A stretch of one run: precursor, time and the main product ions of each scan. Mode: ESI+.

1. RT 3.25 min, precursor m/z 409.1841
151.075[107]
283.131[104]
284.149[249]
289.107[107]
299.127[125]
302.139[141]
317.139[150]
327.121[221]
331.127[236]
335.120[112]
345.137[321]
346.130[177]
347.111[103]
349.135[327]
350.184[140]
351.187[164]
359.121[174]
363.112[234]
363.151[417]
365.119[133]
365.167[192]
373.137[444]
377.133[264]
391.053[140]
391.107[268]
391.146[999]
391.186[370]
392.128[240]

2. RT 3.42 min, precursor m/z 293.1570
85.083[9]
105.033[37]
127.130[16]
153.110[19]
171.120[879]
172.124[64]
262.107[20]
275.146[54]
293.156[999]

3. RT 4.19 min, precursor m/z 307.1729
85.084[14]
105.033[14]
153.110[16]
185.136[999]
186.139[83]
275.146[12]
307.172[706]

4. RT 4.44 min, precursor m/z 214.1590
213.070[7]
214.159[999]

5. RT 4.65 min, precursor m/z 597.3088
53.081[27]
53.956[27]
85.007[35]
86.096[34]
89.059[34]
102.084[32]
153.092[29]
169.134[67]
175.075[33]
177.867[27]
180.205[30]
214.222[36]
223.115[31]
229.121[34]
234.078[33]
254.151[34]
261.159[35]
266.848[30]
271.096[33]
285.150[35]
325.222[92]
348.887[38]
353.216[32]
378.166[37]
579.165[29]
579.229[32]
597.310[999]

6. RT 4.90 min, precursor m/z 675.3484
176.106[217]
177.110[32]
206.116[28]
216.102[10]
234.111[27]
293.147[6]
601.345[243]
602.348[87]
675.345[999]

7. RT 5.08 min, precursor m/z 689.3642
70.951[35]
82.990[25]
87.984[25]
88.074[29]
120.082[28]
156.102[58]
173.945[28]
190.122[239]
199.058[30]
208.009[26]
220.132[117]
235.095[27]
248.127[192]
327.111[31]
562.435[30]
615.362[235]
643.763[28]
689.366[999]

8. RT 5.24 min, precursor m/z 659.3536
117.054[8]
176.106[257]
177.110[31]
206.117[36]
216.103[6]
234.111[42]
585.351[210]
586.354[99]
587.355[13]
659.351[999]

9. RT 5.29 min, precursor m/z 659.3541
77.917[35]
135.080[67]
136.880[38]
147.080[39]
157.835[37]
173.094[36]
176.107[176]
181.125[44]
193.017[38]
229.155[34]
282.334[37]
319.020[35]
339.652[35]
349.179[36]
411.422[39]
434.299[53]
491.312[39]
585.354[158]
659.354[999]

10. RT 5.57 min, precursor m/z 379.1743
191.107[25]
193.085[24]
203.106[28]
215.105[24]
217.121[25]
241.121[27]
255.136[40]
259.131[36]
269.154[30]
273.110[29]
273.146[43]
283.134[25]
287.130[24]
287.163[38]
297.146[46]
301.141[56]
305.138[26]
315.122[27]
315.157[96]
319.152[53]
321.128[24]
333.132[27]
333.167[96]
343.152[75]
347.112[44]
361.125[45]
361.162[114]
379.170[999]

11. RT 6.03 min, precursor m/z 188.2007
139.054[51]
140.062[367]
163.054[88]
164.061[32]
166.041[51]
168.056[999]
184.051[29]
185.039[31]
188.200[186]

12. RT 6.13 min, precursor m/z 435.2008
147.112[64]
151.074[74]
161.095[81]
175.110[60]
189.126[71]
207.100[68]
215.174[82]
217.120[58]
231.100[70]
297.146[78]
311.163[74]
315.157[77]
325.179[58]
329.136[61]
329.173[79]
339.157[58]
353.174[92]
357.130[61]
357.168[96]
371.185[124]
375.181[88]
391.169[62]
399.178[71]
403.129[86]
403.174[75]
417.147[74]
417.190[117]
435.204[999]

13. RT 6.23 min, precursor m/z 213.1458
157.101[10]
171.079[6]
171.117[9]
185.095[14]
185.132[9]
195.115[6]
213.145[999]

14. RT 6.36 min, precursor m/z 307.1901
99.044[86]
123.079[76]
125.096[73]
127.075[62]
151.075[865]
165.090[65]
189.127[273]
195.101[71]
205.121[99]
207.137[735]
213.126[61]
219.136[75]
229.121[111]
229.159[62]
231.137[194]
233.115[133]
243.137[108]
247.130[173]
249.147[232]
251.126[77]
261.146[171]
261.184[63]
271.131[63]
271.168[155]
275.126[87]
289.143[179]
289.179[319]
307.191[999]

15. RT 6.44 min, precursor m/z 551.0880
127.037[32]
133.100[29]
136.111[51]
137.096[28]
155.067[56]
171.063[74]
185.077[37]
199.093[97]
215.088[36]
243.119[30]
287.146[85]
303.140[35]
331.171[119]
362.187[37]
367.149[76]
387.198[180]
389.213[999]
397.201[40]
423.173[41]
451.185[47]
456.222[42]
459.082[371]
474.188[40]
492.200[63]
497.254[162]
515.261[40]
533.231[460]
551.086[947]

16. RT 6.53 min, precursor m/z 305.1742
151.074[165]
161.095[64]
173.095[92]
189.126[78]
203.105[92]
205.120[58]
207.137[68]
217.122[66]
227.106[62]
227.142[119]
231.100[99]
231.136[82]
231.174[81]
241.157[93]
245.115[138]
245.152[255]
247.131[92]
249.109[59]
259.131[126]
259.168[256]
263.162[84]
269.152[112]
273.110[72]
277.178[85]
287.128[106]
287.164[465]
287.200[85]
305.178[999]

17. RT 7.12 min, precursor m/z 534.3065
64.932[15]
65.988[15]
145.100[15]
185.135[16]
194.182[13]
195.134[16]
219.135[16]
223.751[16]
224.163[26]
245.897[16]
258.198[16]
267.167[17]
325.270[15]
383.423[18]
461.267[38]
462.274[189]
463.948[14]
479.194[16]
496.015[15]
516.285[30]
534.303[999]

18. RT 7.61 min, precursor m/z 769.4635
69.069[7]
99.102[7]
104.107[22]
113.882[9]
149.152[8]
184.074[26]
496.006[8]
626.631[8]
673.408[27]
674.419[14]
691.427[122]
692.430[53]
709.438[491]
710.441[245]
716.418[8]
751.446[51]
752.444[20]
769.460[999]

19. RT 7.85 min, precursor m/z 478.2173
112.111[999]
194.189[11]
238.215[92]
332.293[51]
350.303[469]
478.213[132]

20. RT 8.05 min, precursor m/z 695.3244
77.032[59]
111.081[96]
119.868[52]
133.903[57]
135.043[53]
163.076[60]
182.847[66]
184.032[58]
184.074[149]
185.028[57]
207.909[53]
232.976[53]
233.099[61]
262.161[56]
292.779[54]
325.236[62]
355.750[67]
366.029[62]
443.324[54]
447.795[58]
480.236[58]
533.273[315]
567.288[56]
653.951[59]
695.319[999]

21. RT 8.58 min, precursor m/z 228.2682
85.101[5]
228.268[999]

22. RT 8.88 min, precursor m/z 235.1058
111.053[186]
151.039[493]
152.042[22]
235.106[999]

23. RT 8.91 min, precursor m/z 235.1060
111.053[170]
151.039[446]
152.042[10]
235.105[999]

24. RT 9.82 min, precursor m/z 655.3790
184.072[17]
323.084[27]
367.111[62]
411.138[34]
425.323[10]
455.163[500]
456.167[64]
469.349[9]
473.171[15]
513.373[118]
514.377[30]
549.312[24]
557.398[27]
558.403[10]
575.410[828]
576.414[223]
637.366[76]
638.370[19]
655.376[999]

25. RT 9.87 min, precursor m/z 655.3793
184.073[9]
323.085[28]
367.111[65]
411.136[43]
425.323[10]
455.163[481]
456.166[74]
469.346[16]
513.374[117]
514.378[38]
549.315[31]
557.398[29]
558.400[12]
575.410[821]
576.414[247]
637.365[82]
638.369[24]
655.376[999]

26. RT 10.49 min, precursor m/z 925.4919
70.923[36]
72.926[33]
77.014[38]
86.986[37]
106.870[39]
119.085[38]
122.155[34]
133.099[43]
184.072[66]
186.215[40]
256.253[70]
276.786[40]
279.802[44]
305.209[84]
347.092[204]
365.104[108]
367.110[132]
405.133[283]
443.787[40]
487.353[44]
489.245[278]
515.255[149]
515.928[44]
531.383[66]
623.456[54]
651.295[999]
677.315[220]
763.425[92]

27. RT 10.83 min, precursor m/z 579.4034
93.069[206]
95.085[238]
107.085[200]
109.100[231]
121.100[371]
129.054[288]
131.085[260]
133.100[388]
135.115[281]
145.100[220]
147.116[285]
159.115[281]
161.132[236]
171.116[199]
173.132[263]
187.147[265]
189.162[276]
211.147[210]
213.163[419]
215.179[389]
229.158[220]
229.195[225]
231.172[287]
239.179[292]
257.189[337]
305.209[347]
487.354[483]
579.406[999]

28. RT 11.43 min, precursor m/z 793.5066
65.014[17]
182.013[24]
197.062[21]
236.263[25]
313.236[76]
316.786[20]
323.084[65]
325.651[21]
367.111[151]
411.136[202]
432.188[22]
443.332[67]
469.344[44]
481.275[196]
487.359[118]
493.394[23]
513.312[25]
523.295[34]
531.384[533]
535.323[114]
552.261[34]
593.337[28]
611.351[210]
629.460[25]
681.368[42]
787.168[27]
793.498[999]

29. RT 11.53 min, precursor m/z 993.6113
60.916[46]
64.976[49]
66.970[50]
92.029[47]
152.948[52]
199.062[54]
313.237[104]
361.951[53]
481.276[148]
517.017[50]
555.539[61]
677.294[63]
681.372[91]
735.143[58]
739.660[55]
751.622[63]
939.559[83]
993.602[999]

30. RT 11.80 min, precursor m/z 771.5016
62.028[17]
83.085[17]
89.059[39]
95.085[35]
97.028[41]
104.106[17]
109.101[47]
124.999[60]
127.038[20]
133.085[55]
169.025[45]
195.003[32]
213.051[20]
231.061[36]
239.236[58]
243.083[72]
257.078[19]
313.272[142]
330.953[17]
445.504[18]
445.881[17]
485.818[19]
494.553[17]
497.306[999]
515.260[186]
632.670[19]
641.874[20]
771.500[548]

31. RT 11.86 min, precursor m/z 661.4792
85.101[12]
279.059[66]
337.269[20]
399.306[306]
405.222[25]
479.273[999]
489.353[53]
503.364[16]
520.436[22]
661.473[426]

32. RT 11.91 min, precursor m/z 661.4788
195.099[16]
279.060[66]
334.232[13]
399.307[297]
405.225[17]
421.265[68]
479.273[999]
489.354[39]
520.440[20]
574.446[33]
643.456[15]
650.118[11]

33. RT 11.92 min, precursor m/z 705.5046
87.054[13]
94.967[13]
101.109[14]
115.086[61]
122.162[14]
169.046[15]
172.918[15]
265.732[15]
279.059[36]
323.085[378]
381.296[39]
399.305[39]
425.322[25]
443.332[598]
449.280[19]
457.361[16]
463.297[27]
479.331[17]
505.283[32]
517.382[17]
523.298[999]
555.047[15]
560.180[13]
705.494[637]

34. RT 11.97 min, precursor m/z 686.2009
91.057[482]
114.073[109]
149.044[96]
167.055[351]
169.051[59]
221.083[77]
223.063[61]
225.042[286]
226.042[85]
227.040[95]
239.094[472]
240.095[147]
241.091[165]
285.008[122]
287.011[62]
299.060[222]
300.060[97]
301.058[134]
355.068[293]
356.069[162]
357.066[297]
359.027[854]
360.027[513]
361.025[999]
373.080[64]
420.991[90]
429.085[59]
431.085[107]

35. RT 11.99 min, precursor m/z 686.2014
91.057[452]
114.073[113]
149.044[105]
167.055[343]
169.051[64]
221.084[101]
225.042[278]
226.042[84]
227.021[64]
227.040[87]
239.094[471]
240.095[126]
241.091[172]
285.008[110]
299.061[215]
300.061[112]
301.058[143]
303.019[56]
355.069[271]
356.069[141]
357.066[356]
359.027[919]
360.027[526]
361.025[999]
418.992[57]
420.991[100]
429.084[59]
431.085[144]

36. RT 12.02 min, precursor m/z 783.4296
230.993[12]
270.985[112]
273.179[91]
288.995[26]
307.224[13]
309.277[103]
329.027[53]
453.281[20]
555.219[999]
556.222[267]
557.217[24]
783.426[437]

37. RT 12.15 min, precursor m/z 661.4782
279.059[79]
337.271[17]
381.293[12]
399.306[347]
461.259[10]
479.272[999]
489.349[26]
661.472[268]

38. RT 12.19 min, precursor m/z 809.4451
155.864[13]
210.964[12]
270.985[161]
273.179[79]
280.341[13]
288.996[34]
299.194[85]
323.043[16]
323.084[19]
329.026[97]
333.236[12]
357.721[13]
359.058[14]
393.770[14]
499.356[19]
525.373[108]
526.377[24]
536.236[12]
555.218[999]
556.222[64]
561.395[57]
581.234[544]
582.236[38]
623.353[17]
809.439[676]

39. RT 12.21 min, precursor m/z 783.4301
230.992[15]
270.985[112]
273.179[96]
274.183[16]
288.996[24]
307.222[12]
329.026[51]
453.280[18]
555.219[999]
556.222[246]
557.220[37]
783.426[450]

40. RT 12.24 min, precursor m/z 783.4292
230.992[16]
270.985[118]
273.179[97]
274.183[17]
288.995[23]
307.223[14]
329.027[46]
453.280[16]
555.219[999]
556.222[265]
557.220[55]
783.426[450]

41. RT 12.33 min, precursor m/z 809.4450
230.993[21]
270.985[180]
273.179[73]
288.996[36]
299.194[95]
300.199[19]
329.026[92]
453.278[20]
455.157[13]
479.294[15]
555.218[999]
556.221[181]
561.394[38]
569.234[19]
581.233[606]
582.238[132]
583.245[17]
809.440[710]

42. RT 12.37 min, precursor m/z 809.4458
82.932[12]
117.993[15]
145.905[12]
166.124[11]
198.964[13]
230.992[24]
249.002[12]
270.985[170]
273.180[80]
277.791[11]
288.995[28]
299.194[96]
329.026[98]
333.236[16]
453.275[12]
479.292[12]
499.356[16]
514.075[12]
553.203[20]
555.218[999]
556.223[80]
561.393[62]
577.901[17]
581.234[642]
582.238[41]
583.238[22]
583.423[11]
809.440[737]

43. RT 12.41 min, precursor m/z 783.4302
230.994[11]
270.985[107]
273.179[92]
274.183[12]
288.996[20]
307.225[11]
329.027[52]
453.280[16]
555.219[999]
556.222[245]
783.426[444]

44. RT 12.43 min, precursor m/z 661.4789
142.938[80]
195.098[10]
279.060[77]
399.307[286]
405.220[26]
461.261[10]
479.272[999]
489.354[37]
541.468[21]
661.474[400]

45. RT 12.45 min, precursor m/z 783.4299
230.992[15]
270.985[106]
273.180[90]
288.995[23]
307.226[15]
329.027[52]
453.280[14]
555.219[999]
556.222[234]
783.427[441]

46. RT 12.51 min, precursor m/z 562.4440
62.931[33]
65.026[37]
65.956[35]
67.067[34]
84.872[39]
106.082[37]
125.882[41]
134.005[37]
179.973[37]
251.182[38]
257.307[38]
276.225[35]
320.218[237]
323.085[43]
387.307[37]
562.436[999]

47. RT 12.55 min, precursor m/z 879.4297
68.904[14]
70.876[13]
70.919[13]
87.026[13]
120.833[13]
190.105[14]
198.942[14]
198.964[16]
251.760[17]
270.985[135]
288.995[25]
308.000[18]
321.179[177]
329.027[106]
334.800[16]
355.222[17]
410.196[19]
501.280[36]
577.200[27]
603.218[999]
713.375[14]
764.508[15]
768.668[15]
879.426[330]

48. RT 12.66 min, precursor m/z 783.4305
270.985[100]
273.179[92]
288.994[19]
307.220[17]
329.027[45]
453.275[13]
555.218[999]
556.222[137]
783.426[424]

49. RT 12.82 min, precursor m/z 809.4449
54.900[16]
62.057[17]
84.018[16]
109.848[16]
111.973[18]
132.996[20]
148.887[18]
192.092[18]
230.993[21]
250.249[18]
254.277[17]
270.985[203]
273.180[102]
288.993[31]
299.194[101]
307.224[21]
313.267[17]
329.026[107]
400.070[16]
450.694[16]
555.218[999]
561.391[58]
581.233[821]
583.419[18]
612.484[16]
688.730[17]
756.121[19]
809.440[862]

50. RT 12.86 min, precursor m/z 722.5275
391.201[11]
397.155[24]
467.232[225]
537.310[999]
539.316[13]
607.388[224]
677.467[25]

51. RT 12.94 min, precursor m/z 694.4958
50.970[40]
71.931[40]
102.944[42]
105.955[43]
115.086[42]
125.882[42]
138.156[42]
193.108[42]
222.067[47]
309.277[872]
311.293[999]
323.085[68]
361.329[49]
365.892[51]
412.287[116]
447.373[46]
455.160[63]

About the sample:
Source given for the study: environmental samples
MS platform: LTQ Orbitrap Elite
Study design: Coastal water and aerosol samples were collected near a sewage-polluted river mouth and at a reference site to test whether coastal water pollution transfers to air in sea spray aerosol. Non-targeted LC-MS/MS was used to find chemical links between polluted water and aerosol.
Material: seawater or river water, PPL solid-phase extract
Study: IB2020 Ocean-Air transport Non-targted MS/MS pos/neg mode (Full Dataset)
